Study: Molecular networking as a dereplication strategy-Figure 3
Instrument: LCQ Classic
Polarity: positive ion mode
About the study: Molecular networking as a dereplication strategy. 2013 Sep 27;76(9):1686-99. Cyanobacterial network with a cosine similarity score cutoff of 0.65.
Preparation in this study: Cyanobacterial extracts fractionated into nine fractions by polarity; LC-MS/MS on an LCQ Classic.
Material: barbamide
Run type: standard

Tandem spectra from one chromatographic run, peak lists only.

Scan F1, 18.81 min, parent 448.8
- 134.0 | 22
- 188.0 | 15
- 218.8 | 100
- 219.8 | 4
- 220.7 | 4

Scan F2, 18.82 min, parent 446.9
- 134.0 | 21
- 188.1 | 12
- 218.8 | 100

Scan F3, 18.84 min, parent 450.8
- 134.0 | 23
- 134.9 | 5
- 188.1 | 13
- 189.1 | 4
- 190.0 | 2
- 218.8 | 100
- 219.8 | 22
- 220.8 | 17

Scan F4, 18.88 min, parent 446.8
- 134.0 | 21
- 188.0 | 15
- 218.8 | 100

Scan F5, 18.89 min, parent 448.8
- 134.0 | 20
- 188.0 | 16
- 218.8 | 100
- 219.8 | 5
- 220.8 | 6

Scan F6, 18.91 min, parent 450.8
- 133.9 | 27
- 135.0 | 2
- 188.1 | 16
- 218.8 | 100
- 219.8 | 25
- 220.8 | 15

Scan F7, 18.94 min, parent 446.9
- 134.0 | 26
- 188.0 | 13
- 218.8 | 100

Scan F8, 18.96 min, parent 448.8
- 134.0 | 18
- 188.0 | 13
- 218.8 | 100
- 219.8 | 7
- 220.8 | 6

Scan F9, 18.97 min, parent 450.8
- 134.0 | 22
- 188.0 | 12
- 188.9 | 3
- 190.0 | 3
- 218.8 | 100
- 219.9 | 13
- 220.8 | 14

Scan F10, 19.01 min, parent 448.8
- 134.0 | 24
- 188.0 | 16
- 218.8 | 100
- 219.9 | 5
- 220.8 | 6
- 417.7 | 2

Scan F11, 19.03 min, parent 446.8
- 134.0 | 23
- 188.0 | 10
- 218.8 | 100
- 415.8 | 2

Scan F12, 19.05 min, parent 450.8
- 134.0 | 26
- 134.9 | 3
- 188.1 | 15
- 218.8 | 100
- 219.8 | 29
- 220.9 | 17
- 221.8 | 3

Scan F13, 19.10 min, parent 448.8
- 134.0 | 19
- 188.1 | 13
- 218.8 | 100
- 219.7 | 3
- 220.8 | 6

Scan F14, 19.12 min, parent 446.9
- 134.0 | 21
- 188.0 | 11
- 218.8 | 100
- 415.7 | 4

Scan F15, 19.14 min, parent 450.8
- 134.0 | 17
- 134.8 | 8
- 188.0 | 11
- 189.0 | 3
- 218.8 | 100
- 219.8 | 21
- 220.8 | 13
- 419.9 | 4

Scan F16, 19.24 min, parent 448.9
- 134.0 | 22
- 188.0 | 16
- 216.6 | 2
- 218.8 | 100
- 219.8 | 7
- 220.8 | 7
- 417.9 | 3

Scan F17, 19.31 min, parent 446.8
- 134.0 | 22
- 188.0 | 10
- 218.1 | 3
- 218.8 | 100

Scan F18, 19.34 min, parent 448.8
- 133.9 | 20
- 187.8 | 14
- 188.6 | 2
- 218.1 | 3
- 218.8 | 100
- 219.8 | 8
- 220.7 | 8

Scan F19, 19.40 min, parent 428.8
- 134.0 | 21
- 188.0 | 3
- 210.8 | 12
- 218.8 | 100
- 219.8 | 4
- 220.7 | 10

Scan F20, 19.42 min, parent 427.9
- 133.9 | 21
- 135.0 | 4
- 187.8 | 4
- 208.9 | 9
- 209.6 | 6
- 218.8 | 100
- 219.8 | 39

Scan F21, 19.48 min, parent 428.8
- 134.0 | 20
- 188.1 | 3
- 208.8 | 2
- 210.9 | 14
- 218.8 | 100
- 219.8 | 12
- 220.8 | 8

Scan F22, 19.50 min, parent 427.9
- 134.0 | 22
- 135.0 | 13
- 189.1 | 3
- 209.0 | 16
- 209.9 | 6
- 218.8 | 100
- 219.8 | 75

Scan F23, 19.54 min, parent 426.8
- 134.0 | 13
- 188.2 | 2
- 208.8 | 12
- 218.8 | 100

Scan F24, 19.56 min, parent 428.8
- 134.0 | 21
- 208.7 | 2
- 210.9 | 10
- 218.8 | 100
- 219.8 | 6
- 220.7 | 8
- 241.8 | 2

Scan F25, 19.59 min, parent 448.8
- 178.9 | 3
- 180.8 | 7
- 188.1 | 48
- 189.0 | 4
- 204.8 | 100
- 205.8 | 6
- 206.8 | 8
- 208.7 | 5
- 218.8 | 12
- 230.9 | 5
- 242.7 | 10
- 243.7 | 5
- 244.7 | 69
- 416.8 | 22

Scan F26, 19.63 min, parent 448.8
- 180.8 | 5
- 188.0 | 50
- 189.0 | 6
- 204.8 | 100
- 205.9 | 10
- 206.9 | 7
- 208.8 | 6
- 218.8 | 23
- 230.8 | 5
- 242.8 | 10
- 243.8 | 6
- 244.8 | 69
- 415.9 | 7
- 416.8 | 27

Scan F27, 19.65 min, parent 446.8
- 134.0 | 4
- 171.0 | 2
- 172.9 | 3
- 178.9 | 3
- 188.1 | 44
- 204.8 | 100
- 206.7 | 12
- 218.9 | 25
- 230.8 | 4
- 242.7 | 78
- 410.8 | 4
- 414.8 | 38

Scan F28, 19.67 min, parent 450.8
- 188.1 | 43
- 189.0 | 14
- 204.8 | 100
- 205.8 | 37
- 206.8 | 10
- 208.9 | 12
- 218.8 | 31
- 219.9 | 14
- 230.9 | 9
- 244.8 | 27
- 245.8 | 18
- 246.8 | 66
- 417.9 | 14
- 418.8 | 31

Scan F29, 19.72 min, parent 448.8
- 134.0 | 13
- 180.9 | 10
- 188.0 | 85
- 189.0 | 6
- 204.8 | 100
- 205.8 | 7
- 206.9 | 7
- 218.8 | 97
- 219.8 | 8
- 242.6 | 13
- 243.8 | 7
- 244.7 | 83
- 412.9 | 9
- 416.6 | 33

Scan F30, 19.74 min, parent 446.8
- 134.0 | 22
- 178.9 | 4
- 188.0 | 35
- 204.8 | 64
- 206.8 | 3
- 218.8 | 100
- 242.7 | 46
- 414.9 | 10

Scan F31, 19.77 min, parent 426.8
- 133.9 | 15
- 188.0 | 6
- 208.9 | 14
- 218.8 | 100
- 219.9 | 2
- 372.2 | 2
- 389.0 | 3

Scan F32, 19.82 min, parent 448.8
- 134.0 | 41
- 173.0 | 3
- 188.0 | 25
- 188.9 | 3
- 204.2 | 4
- 204.8 | 22
- 218.8 | 100
- 219.8 | 4
- 220.7 | 2
- 242.6 | 3
- 244.7 | 11
- 415.4 | 3
- 418.1 | 2

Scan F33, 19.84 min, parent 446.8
- 134.0 | 23
- 173.0 | 3
- 179.1 | 3
- 188.0 | 28
- 202.6 | 3
- 204.8 | 27
- 216.9 | 3
- 218.8 | 100
- 242.7 | 11
- 385.8 | 5
- 415.0 | 6

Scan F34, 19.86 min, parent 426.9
- 133.9 | 18
- 208.8 | 12
- 218.8 | 100
- 240.2 | 7
- 389.5 | 9

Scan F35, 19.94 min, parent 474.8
- 173.0 | 3
- 177.9 | 3
- 188.0 | 100
- 188.9 | 12
- 189.9 | 4
- 218.9 | 8
- 250.8 | 3
- 251.8 | 2
- 287.7 | 13

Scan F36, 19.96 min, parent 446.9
- 134.0 | 24
- 178.7 | 2
- 187.9 | 19
- 204.8 | 15
- 218.8 | 100
- 230.9 | 2
- 242.7 | 11
- 407.6 | 4
- 410.6 | 3
- 414.7 | 2

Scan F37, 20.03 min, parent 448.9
- 133.9 | 31
- 173.1 | 2
- 180.9 | 5
- 188.0 | 21
- 189.1 | 3
- 204.9 | 13
- 218.8 | 100
- 220.8 | 11
- 244.2 | 3
- 244.9 | 24
- 246.7 | 3
- 416.1 | 6
- 416.8 | 3
- 417.9 | 2

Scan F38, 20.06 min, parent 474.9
- 173.2 | 22
- 177.9 | 10
- 186.1 | 5
- 188.0 | 100
- 188.6 | 7
- 190.0 | 11
- 219.6 | 5
- 237.7 | 7
- 239.0 | 5
- 268.1 | 4
- 287.8 | 34
- 469.4 | 8

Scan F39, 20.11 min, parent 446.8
- 133.9 | 16
- 179.0 | 3
- 180.8 | 2
- 188.0 | 15
- 204.7 | 3
- 216.5 | 3
- 217.6 | 11
- 218.8 | 100
- 242.9 | 7
- 244.8 | 3
- 410.5 | 5
- 414.7 | 5
- 415.8 | 4
- 428.0 | 9

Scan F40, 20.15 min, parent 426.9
- 133.9 | 18
- 142.6 | 3
- 180.8 | 6
- 186.1 | 7
- 187.9 | 4
- 208.8 | 11
- 218.8 | 100
- 239.9 | 2
- 313.1 | 3
- 427.2 | 7

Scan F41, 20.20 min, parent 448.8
- 134.0 | 22
- 187.9 | 13
- 194.7 | 3
- 204.7 | 3
- 218.8 | 100
- 219.7 | 3
- 220.8 | 7
- 230.2 | 3
- 244.7 | 5
- 261.8 | 2
- 416.8 | 10

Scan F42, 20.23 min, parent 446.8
- 134.0 | 18
- 187.9 | 12
- 204.8 | 4
- 218.8 | 100
- 242.8 | 2
- 415.8 | 3

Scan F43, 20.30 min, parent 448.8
- 133.9 | 16
- 187.9 | 16
- 188.8 | 3
- 204.7 | 3
- 218.8 | 100
- 219.8 | 6
- 230.7 | 3

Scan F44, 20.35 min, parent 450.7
- 133.9 | 29
- 180.6 | 3
- 188.0 | 35
- 189.3 | 4
- 218.8 | 100
- 219.8 | 65
- 220.7 | 14
- 244.9 | 12
- 245.8 | 5
- 247.0 | 9
- 262.0 | 5
- 402.1 | 6
- 418.9 | 15
- 431.9 | 14

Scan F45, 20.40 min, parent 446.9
- 134.0 | 23
- 178.5 | 4
- 188.0 | 21
- 204.9 | 6
- 207.0 | 2
- 218.8 | 100
- 228.6 | 3
- 242.5 | 3

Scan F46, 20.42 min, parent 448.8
- 134.0 | 31
- 188.1 | 17
- 218.8 | 100
- 219.7 | 9
- 220.8 | 8
- 224.5 | 4
- 244.8 | 5
- 252.1 | 2
- 417.3 | 7

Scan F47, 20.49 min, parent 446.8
- 134.0 | 29
- 172.9 | 2
- 186.0 | 2
- 188.0 | 23
- 204.6 | 4
- 218.8 | 100
- 242.7 | 11
- 355.2 | 3
- 414.8 | 6

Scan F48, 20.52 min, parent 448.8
- 134.1 | 17
- 188.1 | 11
- 217.3 | 2
- 218.8 | 100
- 219.8 | 4
- 220.7 | 9
- 244.8 | 4
- 364.3 | 2
- 410.8 | 4
- 430.3 | 10
- 448.9 | 3

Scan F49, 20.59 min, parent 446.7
- 133.9 | 26
- 188.1 | 21
- 218.8 | 100
- 219.8 | 4
- 242.8 | 5
- 375.2 | 6
- 414.9 | 11
- 415.8 | 6
- 444.7 | 2

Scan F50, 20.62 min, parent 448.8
- 134.0 | 13
- 188.1 | 12
- 218.8 | 100
- 219.8 | 5
- 220.7 | 5
- 244.7 | 3
- 417.0 | 2

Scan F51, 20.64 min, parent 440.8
- 134.0 | 15
- 158.8 | 16
- 186.6 | 4
- 189.2 | 4
- 218.8 | 100
- 222.9 | 12
- 304.5 | 24
- 367.9 | 6
- 394.8 | 3
- 402.9 | 7
- 404.9 | 10

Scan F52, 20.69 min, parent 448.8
- 133.9 | 21
- 188.0 | 11
- 188.7 | 3
- 191.0 | 3
- 205.0 | 7
- 210.8 | 2
- 218.8 | 100
- 220.9 | 8
- 245.0 | 3
- 402.9 | 3
- 417.8 | 5
- 443.0 | 5

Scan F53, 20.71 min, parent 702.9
- 557.6 | 21
- 561.0 | 9
- 566.3 | 22
- 584.9 | 3
- 602.6 | 27
- 658.0 | 100
- 663.2 | 13
- 666.1 | 15
- 674.7 | 3
- 684.0 | 18
- 702.8 | 32

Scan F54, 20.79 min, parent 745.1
- 423.0 | 6
- 452.1 | 4
- 492.2 | 36
- 543.2 | 5
- 557.2 | 6
- 584.2 | 5
- 613.1 | 12
- 635.1 | 17
- 653.1 | 100
- 666.9 | 7
- 685.0 | 73
- 708.6 | 20
- 716.3 | 5
- 744.9 | 12

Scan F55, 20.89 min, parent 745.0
- 319.8 | 12
- 396.1 | 20
- 449.0 | 13
- 478.9 | 15
- 491.1 | 22
- 502.7 | 18
- 523.9 | 13
- 543.1 | 15
- 557.0 | 23
- 601.9 | 15
- 613.2 | 23
- 641.2 | 13
- 653.1 | 76
- 685.0 | 100

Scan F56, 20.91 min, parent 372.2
- 104.9 | 15
- 106.0 | 4
- 121.8 | 100
- 122.8 | 4
- 132.7 | 3
- 134.7 | 5
- 215.0 | 13
- 232.9 | 9
- 250.9 | 22
- 288.1 | 9
- 337.0 | 3
- 354.0 | 18
- 355.1 | 4
- 371.9 | 4

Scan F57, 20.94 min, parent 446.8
- 133.9 | 18
- 188.0 | 17
- 204.7 | 8
- 218.8 | 100
- 319.1 | 5
- 415.4 | 6
- 429.2 | 5

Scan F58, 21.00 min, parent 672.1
- 346.0 | 4
- 441.8 | 4
- 445.0 | 45
- 530.0 | 3
- 554.9 | 54
- 573.0 | 100
- 654.1 | 4

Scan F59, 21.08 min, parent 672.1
- 441.9 | 4
- 445.1 | 28
- 459.9 | 3
- 530.0 | 3
- 554.9 | 45
- 572.4 | 3
- 573.0 | 100

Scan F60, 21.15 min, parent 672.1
- 345.8 | 3
- 441.8 | 2
- 445.1 | 25
- 459.9 | 2
- 555.0 | 45
- 573.0 | 100
- 600.2 | 2

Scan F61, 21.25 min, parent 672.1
- 345.9 | 3
- 441.7 | 8
- 445.0 | 45
- 459.8 | 3
- 555.0 | 62
- 573.0 | 100
- 653.8 | 3

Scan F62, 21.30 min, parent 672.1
- 228.0 | 2
- 340.8 | 3
- 441.5 | 3
- 444.9 | 27
- 459.8 | 3
- 554.9 | 37
- 573.0 | 100

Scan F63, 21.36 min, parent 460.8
- 133.9 | 15
- 188.0 | 3
- 218.8 | 100
- 242.7 | 11
- 273.8 | 2

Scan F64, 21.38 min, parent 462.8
- 134.0 | 15
- 188.0 | 4
- 218.7 | 100
- 219.7 | 6
- 220.8 | 5
- 244.7 | 11
- 275.7 | 3

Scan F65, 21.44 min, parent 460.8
- 133.9 | 11
- 187.9 | 3
- 218.8 | 100
- 242.7 | 13

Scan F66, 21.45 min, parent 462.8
- 133.9 | 12
- 188.0 | 4
- 218.8 | 100
- 219.8 | 7
- 220.7 | 6
- 242.6 | 2
- 244.7 | 13

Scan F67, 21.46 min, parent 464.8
- 134.0 | 12
- 135.0 | 3
- 188.1 | 3
- 218.8 | 100
- 219.8 | 32
- 220.8 | 18
- 244.8 | 4
- 246.7 | 10

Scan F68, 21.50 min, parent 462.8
- 133.9 | 14
- 188.0 | 2
- 218.8 | 100
- 219.8 | 7
- 220.8 | 3
- 244.7 | 10

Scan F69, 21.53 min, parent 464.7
- 134.0 | 14
- 135.0 | 2
- 188.0 | 3
- 218.8 | 100
- 219.8 | 39
- 220.8 | 10
- 244.7 | 12
- 245.7 | 2
- 246.7 | 8

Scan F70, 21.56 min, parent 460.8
- 134.0 | 14
- 187.9 | 3
- 218.8 | 100
- 242.7 | 12

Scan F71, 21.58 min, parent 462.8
- 134.0 | 12
- 188.0 | 4
- 218.8 | 100
- 219.8 | 7
- 220.8 | 5
- 244.7 | 12

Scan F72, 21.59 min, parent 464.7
- 133.9 | 12
- 135.0 | 2
- 187.9 | 4
- 218.8 | 100
- 219.8 | 34
- 220.7 | 14
- 244.7 | 5
- 245.7 | 2
- 246.7 | 10

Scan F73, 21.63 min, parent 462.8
- 134.0 | 17
- 187.9 | 3
- 218.8 | 100
- 219.7 | 6
- 220.7 | 6
- 244.7 | 13

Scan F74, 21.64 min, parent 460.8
- 134.0 | 14
- 178.8 | 2
- 188.1 | 4
- 218.8 | 100
- 242.7 | 13

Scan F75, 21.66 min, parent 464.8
- 133.9 | 13
- 135.0 | 3
- 188.1 | 5
- 218.8 | 100
- 219.8 | 31
- 220.8 | 20
- 244.7 | 3
- 246.6 | 8
- 277.7 | 3

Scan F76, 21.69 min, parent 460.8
- 134.0 | 14
- 188.0 | 3
- 218.8 | 100
- 242.7 | 13

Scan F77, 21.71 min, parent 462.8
- 133.9 | 17
- 188.0 | 4
- 218.1 | 3
- 218.8 | 100
- 219.8 | 11
- 220.8 | 5
- 244.7 | 11

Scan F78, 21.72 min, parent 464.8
- 134.0 | 13
- 188.0 | 3
- 208.7 | 3
- 218.8 | 100
- 219.8 | 31
- 220.8 | 14
- 244.7 | 6
- 246.7 | 9

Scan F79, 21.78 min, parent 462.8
- 134.0 | 11
- 188.1 | 4
- 218.0 | 2
- 218.8 | 100
- 219.8 | 9
- 220.8 | 6
- 244.7 | 11
- 275.8 | 2

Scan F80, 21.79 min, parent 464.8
- 133.9 | 19
- 188.1 | 4
- 218.1 | 5
- 218.8 | 100
- 219.8 | 33
- 220.8 | 14
- 244.8 | 7
- 245.7 | 5
- 246.6 | 8

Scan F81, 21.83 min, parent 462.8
- 134.0 | 13
- 187.9 | 5
- 218.8 | 100
- 219.8 | 6
- 220.8 | 4
- 244.7 | 11
- 275.7 | 4

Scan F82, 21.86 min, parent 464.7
- 133.9 | 12
- 134.9 | 3
- 188.0 | 2
- 218.8 | 100
- 219.8 | 37
- 220.8 | 16
- 244.7 | 4
- 245.7 | 3
- 246.7 | 10

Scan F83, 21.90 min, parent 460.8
- 133.9 | 11
- 188.0 | 6
- 218.0 | 2
- 218.8 | 100
- 242.7 | 12

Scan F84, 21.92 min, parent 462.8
- 133.9 | 12
- 188.0 | 5
- 218.7 | 100
- 219.8 | 7
- 220.8 | 3
- 244.7 | 11

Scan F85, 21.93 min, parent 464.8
- 133.9 | 16
- 135.0 | 4
- 187.9 | 5
- 218.8 | 100
- 219.8 | 36
- 220.8 | 16
- 244.7 | 7
- 245.6 | 3
- 246.7 | 8
- 277.6 | 2

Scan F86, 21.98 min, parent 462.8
- 134.0 | 15
- 188.0 | 3
- 218.8 | 100
- 219.8 | 6
- 220.8 | 6
- 242.8 | 2
- 244.7 | 18

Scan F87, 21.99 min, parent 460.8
- 133.9 | 15
- 188.2 | 2
- 206.8 | 3
- 216.8 | 3
- 218.8 | 100
- 242.7 | 11
- 244.7 | 6

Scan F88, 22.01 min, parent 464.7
- 133.9 | 15
- 134.9 | 5
- 180.7 | 3
- 188.0 | 5
- 217.1 | 3
- 218.8 | 100
- 219.8 | 37
- 220.8 | 14
- 244.7 | 5
- 246.7 | 8

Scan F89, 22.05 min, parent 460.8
- 134.0 | 12
- 178.8 | 2
- 180.7 | 2
- 216.7 | 8
- 218.2 | 4
- 218.8 | 100
- 242.8 | 15
- 244.7 | 13

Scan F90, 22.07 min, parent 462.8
- 133.9 | 16
- 188.1 | 3
- 216.9 | 2
- 218.7 | 100
- 219.8 | 11
- 220.9 | 5
- 244.7 | 17
- 246.7 | 4

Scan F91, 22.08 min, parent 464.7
- 133.9 | 15
- 135.0 | 3
- 188.0 | 5
- 216.7 | 2
- 218.8 | 100
- 219.8 | 42
- 220.8 | 16
- 221.9 | 2
- 244.7 | 3
- 245.7 | 3
- 246.7 | 12
- 277.8 | 3
